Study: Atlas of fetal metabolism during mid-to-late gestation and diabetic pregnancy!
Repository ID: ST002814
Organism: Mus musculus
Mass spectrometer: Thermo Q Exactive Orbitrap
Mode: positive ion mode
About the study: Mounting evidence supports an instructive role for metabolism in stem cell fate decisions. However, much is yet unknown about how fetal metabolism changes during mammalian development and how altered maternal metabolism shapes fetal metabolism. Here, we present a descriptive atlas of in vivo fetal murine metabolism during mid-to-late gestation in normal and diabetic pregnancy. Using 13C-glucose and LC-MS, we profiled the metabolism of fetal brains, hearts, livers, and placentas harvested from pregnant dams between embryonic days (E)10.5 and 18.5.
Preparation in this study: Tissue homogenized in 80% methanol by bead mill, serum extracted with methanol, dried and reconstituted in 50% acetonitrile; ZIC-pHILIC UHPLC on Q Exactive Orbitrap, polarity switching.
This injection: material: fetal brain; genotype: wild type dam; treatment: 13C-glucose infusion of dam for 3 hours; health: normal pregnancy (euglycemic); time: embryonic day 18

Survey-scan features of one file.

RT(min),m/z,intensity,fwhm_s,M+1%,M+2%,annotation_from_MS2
1.52,756.5525,5.0e5,24,45,-,
1.52,766.5557,4.6e5,18,56,-,
1.52,563.6946,4.3e5,18,40,-,
1.52,280.3141,4.0e5,18,-,-,
1.52,482.4043,2.9e5,21,-,-,
1.52,834.5965,2.7e5,18,32,-,
1.52,902.5779,2.7e5,21,62,-,
1.52,280.2164,2.6e5,24,-,-,
1.52,447.3463,2.5e5,18,-,-,
1.57,760.5836,7.7e6,27,44,16,PC 34:1; C42H82NO8P [M+H]+
1.57,734.5672,4.4e6,27,41,14,
1.57,706.5368,3.3e6,21,45,14,PC 30:0; C38H76NO8P [M+H]+
1.57,704.5212,2.0e6,24,43,-,
1.57,591.5812,1.2e6,21,46,-,
1.57,468.1904,1.1e6,21,21,-,
1.57,786.5994,1.0e6,21,50,-,
1.57,593.5973,6.3e5,24,38,-,
1.57,678.5054,5.9e5,21,36,-,
1.57,325.3207,5.7e5,33,26,-,
1.57,451.1635,5.6e5,24,22,-,
1.57,619.6121,5.6e5,21,41,-,
1.57,280.1406,4.8e5,27,20,-,
1.57,396.3103,3.7e5,30,36,-,
1.57,199.1690,3.6e5,24,-,-,
1.57,283.1574,3.6e5,27,-,-,
1.57,394.3521,3.5e5,24,-,-,
1.57,444.3313,3.2e5,18,-,-,
1.57,466.1749,3.2e5,18,-,-,
1.57,350.3260,3.1e5,27,-,-,
1.57,198.1850,3.1e5,27,-,-,
1.57,754.5361,2.9e5,21,40,-,
1.57,170.1174,2.8e5,30,-,-,
1.57,384.7715,2.8e5,24,45,-,
1.57,488.3575,2.5e5,24,-,-,
1.57,347.2897,2.3e5,27,-,-,
1.57,280.3110,2.3e5,24,-,-,
1.57,364.3414,2.2e5,21,-,-,
1.57,81.5056,2.2e5,24,-,-,
1.57,452.3942,2.2e5,18,-,-,
1.57,72.0440,2.1e5,18,-,-,
1.62,282.2784,2.9e8,30,20,2,
1.62,563.5501,9.9e7,21,40,-,
1.62,280.2632,7.4e7,24,19,2,
1.62,561.5346,2.2e7,21,40,-,
1.62,299.3051,1.6e7,30,21,2,C18H39N2O+
1.62,537.5346,1.6e7,24,35,6,C34H69N2O2+
1.62,565.5654,1.1e7,21,40,7,
1.62,284.2941,1.1e7,30,18,2,
1.62,297.2895,1.0e7,24,20,-,
1.62,263.2365,2.6e6,24,19,-,C18H31O+
1.62,298.2735,2.6e6,24,20,-,
1.62,559.5191,2.1e6,21,35,-,
1.62,404.2191,1.9e6,24,18,-,
1.62,387.1924,1.8e6,21,17,-,
1.62,265.2522,1.6e6,24,18,-,
1.62,511.5194,8.2e5,24,44,-,
1.62,313.1426,5.7e5,51,33,-,
1.62,312.3250,5.3e5,30,-,-,
1.62,70.5689,5.2e5,30,-,-,
1.62,247.2415,4.7e5,24,18,-,
1.62,245.2260,4.3e5,24,-,-,
1.62,703.5740,3.3e5,24,50,-,
1.62,728.5208,3.3e5,27,-,-,
1.62,438.3779,3.2e5,24,-,-,
1.62,323.3051,2.9e5,21,-,-,
1.62,279.1590,2.8e5,30,-,-,
1.62,83.0851,2.5e5,18,-,-,
1.67,256.2631,1.7e7,27,17,1,
1.67,404.2060,3.3e6,21,22,-,
1.67,278.2476,2.5e6,24,19,16,
1.67,535.5190,1.9e6,24,37,-,
1.67,228.2319,1.5e6,24,15,-,
1.67,387.1794,1.0e6,21,25,-,
1.67,282.3085,5.5e5,27,-,-,
1.67,243.1825,5.4e5,21,-,-,
1.67,282.2438,5.3e5,24,-,-,
1.67,563.1928,4.1e5,24,-,-,
1.67,668.4640,4.0e5,21,39,-,
1.67,280.3877,3.8e5,27,-,-,
1.67,540.5545,3.5e5,24,-,-,
1.67,282.3040,3.5e5,21,-,-,
1.67,301.3208,3.1e5,33,-,-,
1.67,400.3052,2.4e5,24,-,-,
1.67,420.2008,2.2e5,18,-,-,
1.67,280.2107,2.2e5,30,-,-,
1.67,563.3995,2.1e5,27,-,-,
1.72,316.2840,3.4e6,21,20,-,C18H38NO3+
1.72,296.2578,2.5e6,24,22,5,
1.72,314.2683,2.1e6,21,20,-,
1.72,294.2423,1.4e6,21,21,-,
1.72,522.3546,1.2e6,24,28,-,
1.72,509.5032,1.1e6,21,29,-,
1.72,312.2526,9.9e5,24,19,-,
1.72,200.2007,9.5e5,18,14,-,
1.72,524.3705,9.0e5,24,28,-,
1.72,282.4093,7.3e5,27,-,-,
1.72,310.2370,6.8e5,21,20,-,
1.72,288.2889,6.6e5,24,19,-,
1.72,219.1870,6.5e5,18,-,-,
1.72,481.4722,5.0e5,15,37,-,
1.72,282.2479,4.9e5,18,-,-,
1.72,292.2265,4.9e5,24,26,-,
1.72,328.2474,4.5e5,18,-,-,
1.72,302.2450,3.9e5,24,-,-,
1.72,308.2213,3.0e5,18,-,-,
1.72,307.2370,2.9e5,18,-,-,
1.72,273.2898,2.8e5,27,-,-,
1.72,328.3400,2.6e5,33,-,-,
1.72,482.3239,2.5e5,24,-,-,
1.72,270.2423,2.4e5,18,-,-,
1.77,258.2788,7.0e6,21,16,-,
1.77,163.1327,6.8e6,15,8,-,
1.77,496.3389,4.9e6,21,28,6,LPC 16:0; C24H50NO7P [M+H]+
1.77,180.1592,2.4e6,15,9,-,
1.77,304.2603,7.8e5,40,23,-,
1.77,494.3233,4.4e5,21,26,-,
1.77,400.3415,4.1e5,21,34,-,
1.77,276.2321,3.8e5,24,23,-,
1.77,292.2396,3.6e5,21,-,-,
1.77,330.2630,3.4e5,18,-,-,
1.77,454.2923,2.9e5,18,-,-,
1.77,426.3568,2.8e5,27,-,-,
1.77,372.3100,2.1e5,21,-,-,
1.82,230.2475,1.6e7,15,14,1,
1.82,282.4010,9.4e5,36,-,-,
1.82,186.1487,7.3e5,15,-,-,
1.82,212.1644,4.3e5,18,-,-,
1.82,264.2086,4.3e5,15,14,35,
1.82,468.3077,3.7e5,15,-,-,
1.82,282.3349,3.1e5,15,-,-,
1.82,388.2533,2.5e5,15,-,-,
1.82,282.3469,2.5e5,21,-,-,
1.82,244.1906,2.2e5,15,-,-,
1.82,280.1359,2.2e5,39,-,-,
1.87,241.1906,4.1e6,12,15,-,
1.87,172.1330,1.8e6,18,8,-,
1.87,344.2270,5.3e5,12,-,-,
1.87,282.1587,2.7e5,12,-,-,
1.87,224.1640,2.2e5,15,-,-,
1.87,221.1645,2.1e5,9,-,-,
1.92,135.1014,4.9e6,12,-,-,
1.92,229.1907,1.3e6,15,13,-,
1.92,152.1279,1.1e6,15,-,-,
1.92,190.1437,8.9e5,12,10,64,
1.92,300.2009,8.6e5,12,-,-,
1.92,215.1749,5.9e5,12,-,-,
1.92,170.1538,5.7e5,15,-,-,
1.92,188.1644,4.0e5,12,-,-,
1.92,292.2113,2.3e5,12,-,-,
1.97,192.1591,4.6e8,12,10,-,Triisopropanolamine; C9H21NO3 [M+H]+
1.97,201.1594,4.4e7,9,11,-,
1.97,174.1487,6.2e6,12,9,-,C9H20NO2+
1.97,184.1331,2.9e6,9,-,-,C10H18NO2+
1.97,256.1303,2.6e6,12,-,-,
1.97,88.0752,1.7e6,12,-,-,
1.97,256.1748,1.5e6,12,-,-,
1.97,193.1567,8.9e5,15,-,-,
1.97,156.1381,8.6e5,15,-,-,
1.97,239.1482,8.1e5,9,-,-,
1.97,193.1558,7.8e5,9,-,-,
1.97,218.1556,7.0e5,12,-,-,
1.97,200.1450,5.5e5,18,-,-,
1.97,193.0909,4.2e5,9,-,-,
1.97,231.1700,3.3e5,9,-,-,
1.97,302.1957,2.8e5,9,-,-,
1.97,236.1660,2.3e5,15,-,-,
2.02,192.0871,1.3e6,22,-,-,
2.02,247.1660,1.3e6,12,10,-,
2.02,282.2948,4.7e5,19,-,-,
2.02,192.1473,3.7e5,22,-,-,
2.02,202.1437,2.8e5,19,-,-,
2.07,187.1440,1.0e6,22,-,-,
2.07,385.3415,6.2e5,28,-,-,
2.07,313.3206,3.4e5,61,19,-,
2.07,342.3107,3.1e5,52,-,-,
2.07,114.0915,2.8e5,31,-,-,
2.12,282.3253,3.8e5,31,-,-,
2.12,146.1174,2.8e5,26,-,-,C7H16NO2+
2.18,198.0523,2.9e6,23,5,-,C5H13NO5P+
2.23,181.0259,1.8e6,23,6,-,C5H10O5P+
2.23,190.1072,3.5e5,237,-,-,C8H16NO4+
2.23,222.0522,3.1e5,22,-,-,
2.23,192.0688,2.1e5,49,12,-,
2.28,192.1322,4.2e5,16,-,-,
2.28,192.0911,4.2e5,28,-,-,
2.28,192.1903,4.2e5,35,-,-,
2.28,188.1281,3.1e5,59,10,-,
2.28,208.1542,2.7e5,29,-,-,
2.34,298.0962,1.7e6,32,13,5,5'-methylthioadenosine; C11H15N5O3S [M+H]+
2.45,246.1696,3.2e5,56,12,-,
2.56,123.0554,7.0e6,26,6,-,C6H6N2O [M+H]+
2.71,153.0657,1.6e6,36,7,-,C7H8N2O2 [M+H]+
2.82,234.0767,8.5e5,110,-,-,
2.82,210.0794,2.7e5,43,8,-,
2.82,309.3257,2.2e5,53,21,-,
2.88,146.0269,5.8e5,40,7,4,C5H8NO2S+
2.99,232.1541,1.3e6,53,16,-,C11H22NO4+
3.21,283.1032,2.5e5,42,12,-,
3.43,268.1035,1.3e6,39,12,2,C10H14N5O4+
3.54,242.0995,2.2e6,42,9,1,pantothenic acid; C9H17NO5 [M+Na]+
3.54,134.0270,6.1e5,38,4,-,
3.59,220.1176,2.8e7,51,10,1,pantothenic acid; C9H17NO5 [M+H]+
3.59,461.2097,3.0e5,35,20,4,
3.64,239.1386,5.4e5,164,12,-,C12H19N2O3+
3.64,323.1806,4.1e5,48,16,-,
3.64,220.1064,2.3e5,48,-,-,
3.64,258.1081,2.1e5,38,14,-,
3.70,136.0617,1.5e6,35,6,-,
3.70,132.0655,5.7e5,51,-,-,C5H10NO3+
3.70,141.0657,4.6e5,10,-,-,
3.75,202.1072,4.3e5,55,10,-,
3.80,210.1335,2.4e5,38,9,-,
3.86,218.1386,4.5e5,45,23,9,
3.86,168.0323,2.9e5,35,6,7,
3.91,114.0664,5.2e6,35,5,-,
3.96,166.0727,9.1e5,19,8,4,
4.02,141.0657,1.9e6,35,6,1,C6H9N2O2+
4.02,158.1175,1.0e6,35,9,-,C8H16NO2+
4.02,166.1423,2.9e5,13,11,-,
4.02,385.1962,2.7e5,25,23,-,
4.02,229.1543,2.7e5,44,13,-,
4.07,166.0861,2.6e7,22,10,-,C9H12NO2+
4.07,120.0809,3.0e6,25,8,-,C8H10N+
4.07,241.1542,6.1e5,102,12,-,C12H21N2O3+
4.07,226.0819,5.9e5,32,10,-,
4.07,377.1733,4.2e5,22,17,4,
4.12,298.1140,4.0e5,38,14,-,
4.12,166.0302,2.5e5,22,7,-,
4.23,137.0807,1.2e6,25,5,-,
4.23,154.1072,4.2e5,25,5,-,
4.28,88.0762,1.3e6,19,5,-,
4.28,302.1242,4.0e5,19,16,-,
4.38,137.0457,4.5e6,22,6,-,
4.38,262.1644,3.6e5,38,13,-,
4.38,240.1087,3.1e5,35,11,-,
4.38,132.1177,2.1e5,13,-,-,
4.43,144.1018,2.2e6,35,7,-,C7H14NO2+
4.43,268.1399,1.3e6,29,12,-,
4.43,112.0508,6.7e5,32,4,-,
4.43,228.0975,6.6e5,32,11,-,
4.43,217.0679,4.5e5,26,7,-,
4.43,343.1889,3.7e5,48,13,5,
4.43,132.1420,3.2e5,19,7,-,
4.43,132.0849,3.1e5,16,-,-,
4.43,132.0606,2.1e5,13,-,-,
4.49,132.1018,2.4e7,42,0,-,
4.49,133.1052,1.8e6,42,3,-,
4.49,209.0917,7.2e5,29,11,-,Kynurenine; C10H12N2O3 [M+H]+
4.54,159.0276,3.2e5,32,6,-,
4.60,162.0759,2.2e6,32,19,16,Glutamic acid gamma methyl ester; C6H11NO4 [M+H]+
4.65,204.1227,3.3e7,35,13,12,C9H18NO4+
4.65,121.0721,5.8e6,26,6,-,
4.65,76.0763,2.4e5,32,-,-,
4.71,219.0972,3.7e5,38,21,22,C8H15N2O5+
4.71,204.0883,2.3e5,26,-,-,
4.71,204.1127,2.2e5,32,-,-,
4.76,86.0969,8.2e5,32,5,-,
4.76,118.0530,2.8e5,16,-,-,
4.76,132.0618,2.3e5,32,7,-,
4.81,204.0922,2.7e5,32,-,-,
4.81,132.0859,2.4e5,19,9,-,
4.86,118.1210,4.1e5,13,5,-,
4.86,118.0820,2.7e5,19,-,-,
4.86,132.1414,2.1e5,16,-,-,
4.92,118.0864,3.9e7,28,6,-,
4.92,248.1488,5.6e5,32,17,17,CAR 4:0;O; C11H21NO5 [M+H]+
4.92,291.0693,3.4e5,28,13,-,
4.92,150.0376,2.2e5,29,-,-,
4.97,150.0581,2.2e7,29,6,4,Methionine; C5H11NO2S [M+H]+
4.97,133.0317,1.5e6,29,6,4,
4.97,269.0874,7.4e5,35,12,-,
4.97,118.1196,3.4e5,25,6,-,
4.97,104.0532,2.7e5,25,-,-,
4.97,130.0499,2.1e5,45,18,18,
5.02,189.0867,1.1e6,29,13,14,Aceglutamide; C7H12N2O4 [M+H]+
5.02,118.0520,4.0e5,29,6,-,
5.02,118.1012,3.8e5,25,6,-,
5.02,361.1452,2.8e5,32,17,-,
5.02,150.0089,2.2e5,16,6,-,
5.02,150.0798,2.1e5,16,7,-,
5.08,227.0787,3.9e5,19,15,-,
5.13,188.0704,2.4e6,25,11,-,
5.13,409.1861,3.1e5,19,24,-,
5.13,139.0499,3.0e5,9,-,-,
5.13,473.1771,2.6e5,25,26,-,
5.18,205.0969,6.4e6,25,12,1,C11H13N2O2+
5.18,134.1175,2.9e6,32,6,-,Diisopropanolamine; C6H15NO2 [M+H]+
5.18,148.0603,6.5e5,29,7,11,
5.23,138.0548,4.0e6,28,7,1,
5.23,416.1841,3.0e5,28,19,-,
5.29,139.0501,7.7e5,22,7,-,
5.29,350.1024,4.0e5,16,11,-,
5.29,315.1577,3.2e5,47,13,-,
5.34,405.1413,5.7e5,19,16,-,
5.34,157.0606,3.8e5,25,-,-,
5.34,401.0964,3.0e5,16,11,-,
5.39,201.0521,4.9e6,25,6,1,
5.39,223.0338,8.8e5,28,5,-,
5.39,304.1149,4.7e5,19,10,-,
5.39,423.0783,3.3e5,22,11,-,
5.39,218.0784,3.1e5,22,-,-,
5.39,224.1125,2.9e5,32,9,-,
5.39,434.1211,2.9e5,25,15,-,
5.44,104.0709,2.1e6,47,5,-,
5.44,244.0927,1.8e6,25,8,2,
5.44,148.0967,1.4e6,22,7,-,C6H14NO3+
5.44,166.1072,6.3e5,22,6,-,
5.44,194.0843,4.6e5,142,-,-,C7H16NO3S+
5.44,112.0508,4.0e5,28,5,-,
5.44,222.0968,2.4e5,35,12,-,
5.49,318.1306,1.4e6,19,10,2,
5.49,282.1191,1.0e6,22,12,-,
5.49,175.0712,4.7e5,22,11,10,
5.55,72.0814,7.5e5,16,5,-,
5.55,330.1305,6.3e5,16,11,-,
5.55,329.1733,4.5e5,22,10,-,
5.55,118.1209,2.3e5,22,-,-,
5.60,118.0863,2.2e7,25,5,-,
5.60,130.0862,1.0e7,26,0,1,C6H12NO2+
5.60,131.0895,8.2e5,26,4,-,
5.60,127.0502,7.2e5,26,6,-,C5H7N2O2+
5.60,341.1733,4.7e5,22,14,4,
5.65,267.0582,2.5e5,29,10,-,
5.71,116.0366,2.2e5,13,-,-,
5.76,116.0707,5.5e7,10,9,-,
5.76,166.0721,3.9e5,32,6,-,
5.76,70.0658,3.3e5,10,-,-,
5.87,170.0921,2.3e6,51,8,-,C7H12N3O2+
5.87,116.0541,4.1e5,28,10,-,
5.87,116.0627,3.0e5,13,-,-,
5.87,173.0918,2.2e5,29,9,-,
5.92,117.0739,1.3e7,13,5,10,
5.92,116.0673,2.6e6,22,8,25,
5.92,327.1576,2.0e6,35,16,5,
5.92,116.0846,1.4e6,22,3,-,
5.92,116.0874,4.8e5,25,8,-,
5.92,138.0523,4.7e5,25,-,-,
5.92,231.1698,2.5e5,25,16,-,
5.92,189.1230,2.3e5,29,15,-,
5.97,116.0707,1.5e8,25,9,-,
5.97,231.1335,2.9e6,22,18,8,C10H19N2O4+
5.97,117.0680,5.4e5,28,-,-,
5.97,120.0840,3.9e5,28,-,-,
6.03,116.0568,1.5e6,19,8,4,
6.03,122.0810,9.8e5,10,-,-,
6.03,116.0528,4.7e5,19,9,-,
6.08,116.1036,1.6e6,19,8,4,
6.08,116.0665,1.4e6,25,-,-,
6.08,133.0606,6.5e5,25,6,-,
6.08,136.0755,5.2e5,25,11,-,
6.08,116.0653,5.1e5,29,-,-,
6.08,116.0603,2.9e5,31,-,-,
6.08,229.1542,2.6e5,25,-,-,
6.08,116.0791,2.3e5,28,-,-,
6.13,182.0810,7.2e6,28,9,-,Tyrosine; C9H11NO3 [M+H]+
6.13,118.0773,4.7e6,19,-,-,
6.13,116.0370,1.3e6,28,-,-,
6.13,146.0809,1.0e6,19,8,-,C6H12NO3+
6.13,116.0577,9.7e5,19,13,6,
6.13,165.0544,5.0e5,28,11,-,
6.13,350.1007,2.3e5,25,22,16,
6.13,116.0771,2.1e5,35,-,-,
6.18,143.0813,1.2e6,25,7,-,
6.18,198.0886,1.0e6,22,6,-,
6.18,116.0832,8.3e5,22,-,-,
6.18,116.0756,5.4e5,31,-,-,
6.18,162.1688,3.9e5,12,14,-,
6.18,161.0918,3.8e5,25,-,-,
6.23,122.0812,4.8e6,25,4,-,
6.23,333.1681,5.8e5,22,12,5,
6.23,162.0881,5.6e5,22,8,-,
6.23,160.1542,3.3e5,28,11,8,
6.23,160.1094,2.4e5,22,11,83,
6.28,162.1121,8.0e7,22,8,1,C7H16NO3+
6.28,160.1330,3.7e7,22,9,2,
6.34,146.1174,7.6e6,22,8,-,C7H16NO2+
6.34,166.0529,7.2e5,22,7,6,Methionine sulfoxide; C5H11NO3S [M+H]+
6.34,162.0915,5.4e5,13,8,-,
6.34,162.1193,4.6e5,22,-,-,
6.34,162.0562,4.6e5,19,13,-,
6.34,160.1552,4.2e5,16,9,-,
6.34,162.1177,3.6e5,19,-,-,
6.34,163.1094,2.8e5,22,-,-,
6.34,160.1128,2.4e5,13,11,-,
6.34,197.0893,2.4e5,19,-,-,
6.34,160.1400,2.3e5,22,-,-,
6.39,175.1075,3.5e6,22,7,-,
6.39,162.1661,7.2e5,22,6,-,
6.39,385.1279,5.3e5,19,16,-,C14H20N6O5S [M+H]+
6.39,160.1860,3.2e5,22,-,-,
6.50,104.0709,2.6e6,22,5,-,
6.50,203.0523,7.9e5,22,17,8,
6.50,162.1683,2.2e5,13,-,-,
6.50,198.0969,2.1e5,29,16,-,
6.55,247.0573,6.4e5,19,8,-,
6.55,284.1334,5.5e5,29,13,25,
6.55,180.0864,3.6e5,22,13,-,C6H14NO5+
6.55,167.0482,2.6e5,26,-,-,
6.61,259.0920,2.9e6,22,12,2,C10H15N2O6+
6.66,192.0500,2.7e5,35,7,-,
